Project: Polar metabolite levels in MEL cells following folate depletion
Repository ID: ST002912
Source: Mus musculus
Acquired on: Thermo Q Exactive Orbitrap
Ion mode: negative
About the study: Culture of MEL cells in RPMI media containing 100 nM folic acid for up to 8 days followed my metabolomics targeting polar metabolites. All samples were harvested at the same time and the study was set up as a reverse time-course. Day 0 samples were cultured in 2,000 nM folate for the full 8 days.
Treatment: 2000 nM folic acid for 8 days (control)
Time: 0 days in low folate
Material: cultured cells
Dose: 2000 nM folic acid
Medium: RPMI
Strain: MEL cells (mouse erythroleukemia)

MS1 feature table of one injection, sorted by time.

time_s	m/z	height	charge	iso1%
638	225.797	6.1e4	-	-
638	138.981	5.1e4	-	-
638	146.970	4.4e4	-	-
638	184.048	4.4e4	-	-
640	98.967	3.8e5	-	-
640	125.900	3.1e5	-	-
640	312.061	1.9e5	-	-
640	336.063	1.6e5	-	-
640	200.021	1.3e5	-	-
640	172.971	9.2e4	-	-
640	107.934	8.7e4	-	-
640	166.023	8.2e4	-	-
640	122.968	8.2e4	-	-
640	168.955	7.8e4	-	-
640	605.196	6.9e4	-	-
640	129.039	6.7e4	-	-
640	112.041	5.6e4	-	-
640	144.031	5.0e4	-	-
640	503.955	4.6e4	-	-
640	163.062	4.2e4	-	-
643	480.984	4.3e5	1	11
643	250.973	1.7e5	-	-
643	175.033	1.7e5	-	-
643	201.052	1.3e5	-	-
643	191.108	7.0e4	-	-
643	440.073	5.8e4	-	-
643	235.171	5.4e4	-	-
643	168.082	5.1e4	-	-
643	173.083	4.8e4	-	-
643	131.072	4.6e4	-	-
643	100.041	4.5e4	-	-
643	147.067	4.2e4	-	-
644	502.953	2.0e5	-	-
644	518.931	3.5e4	-	-
645	451.051	2.0e5	-	-
645	384.083	1.7e5	-	-
645	219.063	1.6e5	-	-
645	322.045	8.5e4	-	-
645	411.049	5.6e4	-	-
645	428.059	4.0e4	-	-
